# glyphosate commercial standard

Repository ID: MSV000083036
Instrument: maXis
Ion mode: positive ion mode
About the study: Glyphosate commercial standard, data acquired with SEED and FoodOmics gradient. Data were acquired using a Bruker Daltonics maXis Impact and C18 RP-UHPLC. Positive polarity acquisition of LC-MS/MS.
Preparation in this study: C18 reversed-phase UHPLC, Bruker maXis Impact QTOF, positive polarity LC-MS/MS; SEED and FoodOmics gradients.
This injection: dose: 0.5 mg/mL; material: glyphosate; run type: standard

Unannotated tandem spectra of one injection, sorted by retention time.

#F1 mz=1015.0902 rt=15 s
mz=170.0219, int=30
mz=339.0362, int=100
mz=340.0374, int=8
mz=508.0496, int=28
mz=677.0635, int=8

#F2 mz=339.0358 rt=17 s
mz=88.0396, int=100
mz=124.0156, int=6
mz=170.0220, int=32
mz=337.1029, int=12

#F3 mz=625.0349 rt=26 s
mz=477.9897, int=4
mz=540.0057, int=12
mz=622.0286, int=100
mz=623.0316, int=18

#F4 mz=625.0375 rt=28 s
mz=477.9905, int=4
mz=540.0070, int=12
mz=622.0289, int=100
mz=623.0312, int=18

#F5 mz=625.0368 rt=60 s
mz=477.9896, int=5
mz=540.0063, int=12
mz=622.0286, int=100
mz=623.0317, int=18

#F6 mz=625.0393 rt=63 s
mz=477.9893, int=4
mz=540.0070, int=10
mz=622.0287, int=100
mz=623.0317, int=18

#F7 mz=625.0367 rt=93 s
mz=477.9902, int=4
mz=540.0070, int=12
mz=622.0287, int=100
mz=623.0322, int=18

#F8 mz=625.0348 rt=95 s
mz=477.9897, int=4
mz=540.0057, int=12
mz=622.0289, int=100
mz=623.0321, int=17

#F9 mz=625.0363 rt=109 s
mz=540.0061, int=12
mz=622.0293, int=100
mz=623.0322, int=17

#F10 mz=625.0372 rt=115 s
mz=477.9889, int=5
mz=540.0066, int=11
mz=622.0286, int=100
mz=623.0319, int=18

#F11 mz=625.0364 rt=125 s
mz=477.9898, int=4
mz=540.0065, int=12
mz=622.0286, int=100
mz=623.0313, int=17

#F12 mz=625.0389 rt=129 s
mz=477.9905, int=4
mz=540.0057, int=12
mz=558.0173, int=4
mz=622.0292, int=100
mz=623.0317, int=17

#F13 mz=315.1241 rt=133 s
mz=105.0344, int=48
mz=149.0595, int=100
mz=150.0627, int=12

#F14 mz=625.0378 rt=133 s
mz=477.9909, int=5
mz=540.0060, int=12
mz=622.0288, int=100
mz=623.0317, int=18

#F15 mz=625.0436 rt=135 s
mz=477.9896, int=4
mz=540.0062, int=11
mz=622.0286, int=100
mz=623.0323, int=18

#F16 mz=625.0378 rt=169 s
mz=477.9905, int=5
mz=540.0069, int=13
mz=622.0289, int=100
mz=623.0325, int=18

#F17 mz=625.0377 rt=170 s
mz=477.9902, int=4
mz=540.0062, int=11
mz=622.0289, int=100
mz=623.0318, int=18

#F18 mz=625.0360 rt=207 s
mz=477.9904, int=4
mz=540.0065, int=11
mz=622.0289, int=100
mz=623.0327, int=17

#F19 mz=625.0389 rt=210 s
mz=477.9889, int=4
mz=540.0063, int=11
mz=622.0286, int=100
mz=623.0316, int=18

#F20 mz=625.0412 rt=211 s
mz=477.9897, int=4
mz=540.0060, int=12
mz=622.0287, int=100
mz=623.0315, int=18

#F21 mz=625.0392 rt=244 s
mz=477.9896, int=4
mz=540.0060, int=12
mz=622.0285, int=100
mz=623.0323, int=18

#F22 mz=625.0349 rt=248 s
mz=477.9896, int=5
mz=540.0059, int=12
mz=558.0160, int=4
mz=622.0287, int=100
mz=623.0314, int=18

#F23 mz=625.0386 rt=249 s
mz=477.9906, int=4
mz=540.0062, int=12
mz=622.0287, int=100
mz=623.0321, int=18

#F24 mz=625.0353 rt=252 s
mz=477.9903, int=5
mz=540.0068, int=12
mz=622.0292, int=100
mz=623.0320, int=17

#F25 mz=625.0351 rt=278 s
mz=477.9889, int=5
mz=540.0062, int=12
mz=622.0286, int=100
mz=623.0320, int=18

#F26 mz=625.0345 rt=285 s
mz=540.0063, int=11
mz=622.0291, int=100
mz=623.0318, int=18

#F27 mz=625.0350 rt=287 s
mz=477.9896, int=4
mz=540.0067, int=11
mz=622.0285, int=100
mz=623.0314, int=19

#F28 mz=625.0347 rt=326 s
mz=477.9901, int=4
mz=540.0067, int=11
mz=622.0289, int=100
mz=623.0317, int=18

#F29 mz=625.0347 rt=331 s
mz=477.9893, int=5
mz=540.0062, int=11
mz=622.0284, int=100
mz=623.0312, int=18

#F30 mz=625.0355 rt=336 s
mz=477.9896, int=4
mz=540.0060, int=11
mz=622.0286, int=100
mz=623.0322, int=17

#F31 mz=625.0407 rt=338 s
mz=477.9900, int=4
mz=540.0072, int=11
mz=622.0289, int=100
mz=623.0317, int=18

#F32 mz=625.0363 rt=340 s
mz=477.9903, int=4
mz=540.0063, int=12
mz=622.0288, int=100
mz=623.0317, int=19

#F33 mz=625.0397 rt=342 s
mz=477.9891, int=4
mz=540.0069, int=11
mz=622.0288, int=100
mz=623.0316, int=18

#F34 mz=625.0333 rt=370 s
mz=540.0063, int=11
mz=622.0290, int=100
mz=623.0314, int=19

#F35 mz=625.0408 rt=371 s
mz=477.9899, int=4
mz=540.0071, int=11
mz=622.0287, int=100
mz=623.0318, int=19

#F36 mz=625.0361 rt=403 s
mz=540.0063, int=11
mz=622.0295, int=100
mz=623.0323, int=18

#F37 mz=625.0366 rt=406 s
mz=477.9893, int=4
mz=540.0068, int=12
mz=622.0290, int=100
mz=623.0315, int=18

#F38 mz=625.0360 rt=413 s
mz=477.9891, int=4
mz=540.0071, int=12
mz=622.0288, int=100
mz=623.0318, int=18

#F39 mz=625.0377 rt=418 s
mz=477.9903, int=4
mz=540.0056, int=10
mz=622.0288, int=100
mz=623.0315, int=18

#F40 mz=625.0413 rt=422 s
mz=477.9894, int=4
mz=540.0068, int=12
mz=622.0292, int=100
mz=623.0322, int=17

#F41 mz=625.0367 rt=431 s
mz=477.9896, int=4
mz=540.0064, int=11
mz=558.0168, int=4
mz=622.0285, int=100
mz=623.0316, int=18

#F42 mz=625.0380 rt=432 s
mz=477.9890, int=4
mz=540.0071, int=11
mz=622.0291, int=100
mz=623.0319, int=16

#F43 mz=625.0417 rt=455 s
mz=477.9896, int=4
mz=540.0060, int=12
mz=622.0289, int=100
mz=623.0318, int=17

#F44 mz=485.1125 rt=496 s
mz=227.0945, int=4
mz=485.1120, int=100

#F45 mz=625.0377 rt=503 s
mz=477.9886, int=4
mz=540.0067, int=10
mz=622.0286, int=100
mz=623.0311, int=17

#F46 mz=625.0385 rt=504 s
mz=477.9906, int=4
mz=540.0067, int=11
mz=622.0284, int=100
mz=623.0316, int=18

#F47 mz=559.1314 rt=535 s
mz=223.0632, int=4
mz=224.0714, int=2
mz=225.0632, int=4
mz=267.0049, int=2
mz=281.0517, int=2
mz=283.0436, int=2
mz=285.0103, int=2
mz=287.0143, int=2
mz=299.0658, int=3
mz=301.0607, int=2
mz=355.0754, int=2
mz=357.0726, int=7
mz=358.0717, int=2
mz=559.1309, int=100

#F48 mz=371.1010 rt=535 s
mz=73.0469, int=19
mz=167.0584, int=14
mz=265.0206, int=10
mz=266.9989, int=73
mz=267.9973, int=17
mz=268.9832, int=42
mz=269.9771, int=8
mz=281.0517, int=18
mz=285.0103, int=100
mz=286.0119, int=18
mz=287.0093, int=16
mz=299.0637, int=39
mz=300.0596, int=10
mz=303.0220, int=13

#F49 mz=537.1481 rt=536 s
mz=73.0471, int=19
mz=223.0641, int=63
mz=224.0636, int=15
mz=225.0432, int=40
mz=266.9991, int=38
mz=281.0531, int=16
mz=285.0105, int=69
mz=286.0094, int=14
mz=299.0625, int=54
mz=300.0644, int=14
mz=355.0706, int=100
mz=356.0725, int=33
mz=357.0679, int=18
mz=371.1025, int=19

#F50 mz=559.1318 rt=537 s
mz=164.9305, int=3
mz=223.0612, int=3
mz=224.0643, int=3
mz=225.0456, int=4
mz=226.0482, int=3
mz=227.0380, int=2
mz=284.0559, int=2
mz=287.0063, int=2
mz=299.0601, int=4
mz=300.0627, int=2
mz=301.0610, int=5
mz=356.0691, int=3
mz=357.0685, int=5
mz=559.1320, int=100

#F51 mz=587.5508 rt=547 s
mz=558.0159, int=15
mz=587.5512, int=100

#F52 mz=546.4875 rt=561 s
mz=528.4763, int=25
mz=529.4911, int=5
mz=546.4859, int=100

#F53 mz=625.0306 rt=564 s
mz=540.0057, int=11
mz=622.0287, int=100
mz=623.0319, int=18

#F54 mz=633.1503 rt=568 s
mz=223.0630, int=6
mz=224.0661, int=4
mz=281.0475, int=3
mz=283.2663, int=4
mz=299.0641, int=3
mz=300.0592, int=5
mz=301.0613, int=5
mz=355.0753, int=7
mz=356.0711, int=7
mz=357.0678, int=13
mz=358.0756, int=8
mz=361.0266, int=5
mz=372.0966, int=3
mz=633.1484, int=100

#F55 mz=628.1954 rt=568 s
mz=223.0638, int=54
mz=225.0449, int=27
mz=267.0021, int=13
mz=281.0522, int=21
mz=285.0114, int=31
mz=299.0630, int=39
mz=300.0638, int=14
mz=355.0705, int=100
mz=356.0680, int=28
mz=357.0684, int=23
mz=359.0292, int=24
mz=360.0275, int=11
mz=371.1005, int=19
mz=372.1019, int=12

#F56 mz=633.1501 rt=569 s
mz=223.0653, int=7
mz=224.0640, int=4
mz=225.0577, int=5
mz=285.0077, int=5
mz=287.0084, int=5
mz=299.0623, int=5
mz=301.0611, int=4
mz=355.0697, int=7
mz=356.0729, int=7
mz=357.0679, int=11
mz=358.0685, int=4
mz=361.0282, int=3
mz=373.1006, int=3
mz=633.1498, int=100

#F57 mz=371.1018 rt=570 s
mz=73.0469, int=27
mz=149.0452, int=12
mz=266.9988, int=56
mz=267.9995, int=19
mz=268.9782, int=31
mz=281.0500, int=19
mz=283.0309, int=15
mz=285.0098, int=100
mz=286.0095, int=28
mz=287.0078, int=15
mz=299.0627, int=34
mz=300.0609, int=14
mz=368.4254, int=27
mz=369.4330, int=10

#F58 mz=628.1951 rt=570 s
mz=223.0643, int=45
mz=224.0647, int=15
mz=225.0442, int=24
mz=267.0001, int=18
mz=281.0512, int=18
mz=285.0093, int=30
mz=299.0625, int=43
mz=300.0612, int=11
mz=355.0708, int=100
mz=356.0700, int=34
mz=357.0683, int=23
mz=359.0299, int=20
mz=371.0992, int=19
mz=372.1003, int=10

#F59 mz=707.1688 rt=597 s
mz=223.0670, int=4
mz=224.0599, int=3
mz=287.0098, int=3
mz=299.0665, int=4
mz=300.0664, int=5
mz=301.0571, int=3
mz=342.0187, int=3
mz=343.0233, int=3
mz=355.0680, int=10
mz=356.0730, int=5
mz=357.0669, int=10
mz=361.0276, int=3
mz=432.0901, int=4
mz=707.1702, int=100

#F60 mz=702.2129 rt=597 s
mz=223.0632, int=54
mz=225.0433, int=15
mz=281.0528, int=16
mz=285.0117, int=31
mz=299.0635, int=45
mz=341.0173, int=27
mz=355.0705, int=100
mz=356.0713, int=31
mz=357.0653, int=18
mz=359.0314, int=32
mz=360.0291, int=14
mz=371.1035, int=30
mz=429.0890, int=18
mz=431.0860, int=15

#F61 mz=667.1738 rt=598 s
mz=147.0660, int=23
mz=149.0459, int=24
mz=221.0841, int=23
mz=225.0445, int=34
mz=239.0958, int=23
mz=311.2935, int=36
mz=341.0179, int=62
mz=342.0175, int=17
mz=355.0724, int=38
mz=359.0305, int=100
mz=360.0266, int=36
mz=361.0283, int=18
mz=429.0880, int=31
mz=430.0918, int=17

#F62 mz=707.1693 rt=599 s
mz=223.0639, int=5
mz=225.0599, int=3
mz=285.0092, int=3
mz=287.0092, int=2
mz=299.0625, int=4
mz=300.0648, int=4
mz=301.0606, int=2
mz=355.0706, int=7
mz=356.0707, int=6
mz=357.0664, int=9
mz=359.0294, int=2
mz=373.0981, int=3
mz=431.0844, int=3
mz=707.1684, int=100

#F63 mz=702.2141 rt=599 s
mz=223.0643, int=38
mz=225.0436, int=19
mz=267.0005, int=11
mz=281.0521, int=16
mz=285.0092, int=29
mz=299.0623, int=38
mz=341.0190, int=22
mz=355.0705, int=100
mz=356.0716, int=33
mz=357.0672, int=18
mz=359.0289, int=38
mz=360.0290, int=13
mz=371.1011, int=23
mz=429.0899, int=23

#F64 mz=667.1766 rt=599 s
mz=149.0450, int=33
mz=167.0557, int=20
mz=225.0433, int=21
mz=239.0943, int=31
mz=285.0092, int=16
mz=299.0612, int=17
mz=311.2943, int=14
mz=341.0178, int=52
mz=342.0184, int=16
mz=355.0704, int=19
mz=359.0291, int=100
mz=360.0283, int=19
mz=361.0262, int=22
mz=429.0923, int=24

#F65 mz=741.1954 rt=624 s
mz=73.0464, int=18
mz=147.0651, int=23
mz=149.0444, int=33
mz=167.0561, int=20
mz=225.0410, int=20
mz=239.0942, int=24
mz=281.0518, int=38
mz=282.0549, int=15
mz=299.0614, int=100
mz=300.0617, int=20
mz=344.9731, int=16
mz=355.0681, int=16
mz=359.0304, int=52
mz=415.0364, int=21

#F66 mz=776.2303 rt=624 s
mz=184.0733, int=26
mz=223.0650, int=32
mz=281.0504, int=20
mz=285.0108, int=17
mz=299.0630, int=35
mz=300.0616, int=15
mz=341.0188, int=21
mz=355.0699, int=100
mz=356.0696, int=26
mz=357.0662, int=20
mz=359.0266, int=33
mz=361.0251, int=10
mz=371.1017, int=35
mz=429.0902, int=19

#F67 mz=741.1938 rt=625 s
mz=149.0447, int=41
mz=167.0555, int=25
mz=221.0837, int=15
mz=225.0436, int=20
mz=239.0960, int=25
mz=281.0519, int=54
mz=299.0615, int=100
mz=300.0629, int=27
mz=301.0602, int=16
mz=341.0170, int=27
mz=355.0696, int=18
mz=359.0280, int=53
mz=415.0372, int=25
mz=429.0904, int=15

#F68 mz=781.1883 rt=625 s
mz=184.0745, int=4
mz=223.0634, int=9
mz=285.0132, int=5
mz=299.0612, int=9
mz=301.0625, int=6
mz=355.0683, int=15
mz=356.0694, int=15
mz=357.0682, int=12
mz=358.0707, int=5
mz=359.0311, int=4
mz=360.0288, int=5
mz=373.0959, int=6
mz=431.0823, int=5
mz=781.1880, int=100

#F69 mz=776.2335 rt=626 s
mz=223.0639, int=34
mz=225.0433, int=13
mz=281.0516, int=15
mz=285.0110, int=20
mz=299.0627, int=38
mz=341.0200, int=11
mz=355.0709, int=100
mz=356.0714, int=31
mz=357.0681, int=22
mz=359.0276, int=26
mz=371.1009, int=29
mz=372.1046, int=11
mz=429.0898, int=24
mz=445.1201, int=11

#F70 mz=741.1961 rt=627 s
mz=147.0654, int=22
mz=149.0451, int=46
mz=167.0556, int=30
mz=225.0436, int=24
mz=239.0955, int=32
mz=281.0519, int=55
mz=299.0624, int=100
mz=300.0621, int=25
mz=341.0192, int=29
mz=344.9765, int=19
mz=355.0692, int=21
mz=359.0300, int=55
mz=360.0318, int=20
mz=415.0360, int=30

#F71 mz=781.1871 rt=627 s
mz=167.0551, int=4
mz=223.0652, int=6
mz=281.0529, int=4
mz=299.0659, int=7
mz=300.0628, int=4
mz=341.0170, int=4
mz=355.0730, int=14
mz=356.0708, int=10
mz=357.0662, int=17
mz=359.0304, int=6
mz=360.0302, int=5
mz=361.0274, int=6
mz=371.1011, int=4
mz=781.1877, int=100

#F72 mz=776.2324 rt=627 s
mz=223.0636, int=28
mz=281.0507, int=24
mz=285.0097, int=23
mz=299.0619, int=41
mz=300.0640, int=13
mz=341.0199, int=14
mz=355.0701, int=100
mz=356.0719, int=38
mz=357.0669, int=23
mz=359.0282, int=40
mz=360.0299, int=14
mz=371.0992, int=39
mz=372.1000, int=13
mz=429.0890, int=20

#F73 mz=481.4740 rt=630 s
mz=198.1887, int=7
mz=225.2345, int=8
mz=226.2165, int=100
mz=227.2212, int=14
mz=243.2403, int=9
mz=281.2975, int=13
mz=282.2794, int=97
mz=283.2851, int=30
mz=299.3057, int=13
mz=310.3102, int=8
mz=321.2104, int=8
mz=337.2059, int=13
mz=339.2265, int=14
mz=481.4693, int=6

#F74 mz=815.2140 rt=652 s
mz=73.0473, int=11
mz=167.0538, int=11
mz=221.0852, int=23
mz=239.0955, int=26
mz=281.0525, int=19
mz=285.0108, int=17
mz=299.0620, int=37
mz=300.0621, int=13
mz=341.0163, int=13
mz=355.0696, int=100
mz=356.0719, int=27
mz=357.0638, int=15
mz=359.0280, int=25
mz=415.0399, int=13

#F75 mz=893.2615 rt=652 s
mz=149.0464, int=11
mz=167.0563, int=12
mz=221.0831, int=12
mz=223.0642, int=16
mz=239.0945, int=11
mz=281.0518, int=15
mz=285.0104, int=11
mz=299.0629, int=25
mz=355.0698, int=100
mz=356.0723, int=33
mz=357.0693, int=26
mz=359.0307, int=25
mz=371.0989, int=28
mz=429.0869, int=28

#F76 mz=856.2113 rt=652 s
mz=223.0627, int=10
mz=299.0596, int=13
mz=355.0703, int=32
mz=356.0716, int=33
mz=357.0682, int=45
mz=358.0680, int=16
mz=360.0312, int=10
mz=361.0276, int=11
mz=371.1024, int=9
mz=372.1005, int=16
mz=373.1029, int=15
mz=431.0871, int=8
mz=432.0865, int=11
mz=856.2050, int=100

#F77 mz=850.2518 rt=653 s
mz=223.0640, int=23
mz=281.0504, int=13
mz=285.0094, int=15
mz=299.0622, int=32
mz=341.0185, int=16
mz=355.0701, int=100
mz=356.0706, int=34
mz=357.0688, int=19
mz=359.0274, int=30
mz=371.1015, int=41
mz=372.1028, int=11
mz=429.0892, int=26
mz=430.0895, int=9
mz=445.1204, int=12

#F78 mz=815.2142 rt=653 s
mz=149.0451, int=20
mz=221.0841, int=23
mz=225.0426, int=15
mz=239.0954, int=34
mz=281.0510, int=19
mz=285.0097, int=22
mz=299.0625, int=52
mz=300.0620, int=14
mz=341.0168, int=14
mz=355.0703, int=100
mz=356.0716, int=35
mz=357.0679, int=17
mz=359.0288, int=22
mz=415.0381, int=16

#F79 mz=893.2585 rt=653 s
mz=223.0652, int=16
mz=239.0953, int=11
mz=281.0511, int=11
mz=285.0089, int=12
mz=299.0616, int=24
mz=341.0182, int=13
mz=355.0701, int=100
mz=356.0685, int=38
mz=357.0664, int=19
mz=359.0288, int=33
mz=371.1017, int=26
mz=372.1036, int=12
mz=415.0378, int=10
mz=429.0913, int=25

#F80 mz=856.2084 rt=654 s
mz=223.0625, int=14
mz=285.0135, int=14
mz=299.0654, int=19
mz=300.0655, int=18
mz=301.0602, int=13
mz=355.0692, int=35
mz=356.0692, int=36
mz=357.0688, int=50
mz=358.0670, int=20
mz=360.0291, int=18
mz=361.0258, int=15
mz=372.1035, int=13
mz=431.0868, int=16
mz=856.2059, int=100

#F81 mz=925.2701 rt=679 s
mz=223.0638, int=19
mz=299.0625, int=30
mz=341.0185, int=15
mz=355.0703, int=100
mz=356.0724, int=33
mz=357.0686, int=25
mz=359.0285, int=29
mz=371.1018, int=45
mz=372.1028, int=18
mz=373.0976, int=16
mz=429.0894, int=35
mz=430.0898, int=13
mz=445.1202, int=16
mz=922.0122, int=48

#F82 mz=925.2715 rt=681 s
mz=223.0635, int=20
mz=281.0517, int=16
mz=285.0110, int=13
mz=299.0621, int=26
mz=341.0189, int=16
mz=355.0703, int=100
mz=356.0722, int=39
mz=357.0679, int=22
mz=359.0293, int=32
mz=371.1012, int=44
mz=372.1031, int=14
mz=429.0898, int=35
mz=430.0891, int=14
mz=922.0078, int=37

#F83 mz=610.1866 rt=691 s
mz=147.0667, int=15
mz=149.0454, int=21
mz=221.0819, int=16
mz=239.0958, int=28
mz=266.9998, int=21
mz=281.0495, int=17
mz=285.0094, int=29
mz=299.0612, int=39
mz=355.0690, int=100
mz=356.0696, int=28
mz=357.0660, int=20
mz=400.9900, int=18
mz=415.0290, int=11
mz=418.9970, int=18

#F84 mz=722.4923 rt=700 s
mz=495.2661, int=19
mz=496.2675, int=7
mz=551.3304, int=21
mz=552.3326, int=11
mz=607.3924, int=27
mz=608.3967, int=5
mz=663.4553, int=17
mz=664.4608, int=10
mz=685.4371, int=100
mz=686.4406, int=24
mz=687.4421, int=5

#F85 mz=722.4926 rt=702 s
mz=495.2684, int=22
mz=496.2722, int=5
mz=551.3297, int=16
mz=552.3327, int=7
mz=607.3907, int=21
mz=608.3919, int=9
mz=663.4546, int=17
mz=664.4586, int=7
mz=685.4349, int=100
mz=686.4396, int=32

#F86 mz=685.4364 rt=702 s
mz=685.4359, int=100

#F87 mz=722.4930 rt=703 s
mz=495.2688, int=18
mz=496.2688, int=9
mz=551.3284, int=22
mz=552.3322, int=7
mz=607.3898, int=18
mz=608.3957, int=6
mz=663.4534, int=15
mz=664.4568, int=7
mz=685.4355, int=100
mz=686.4391, int=29

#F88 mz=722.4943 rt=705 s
mz=439.2007, int=5
mz=495.2670, int=25
mz=496.2647, int=10
mz=551.3268, int=14
mz=552.3339, int=8
mz=607.3978, int=23
mz=608.3972, int=4
mz=663.4571, int=11
mz=664.4621, int=9
mz=685.4343, int=100
mz=686.4350, int=24

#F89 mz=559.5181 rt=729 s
mz=239.1219, int=7
mz=311.2937, int=5
mz=557.2996, int=5
mz=557.4185, int=5
mz=557.4703, int=8
mz=559.5195, int=100

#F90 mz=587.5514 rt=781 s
mz=137.0551, int=2
mz=587.5496, int=100

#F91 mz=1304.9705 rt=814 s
mz=622.0294, int=19
mz=683.9510, int=15
mz=685.9332, int=5
mz=685.9682, int=7
mz=701.9608, int=100
mz=702.9633, int=14
mz=703.9568, int=39
mz=704.9512, int=7
mz=711.9576, int=16
mz=1304.9740, int=14
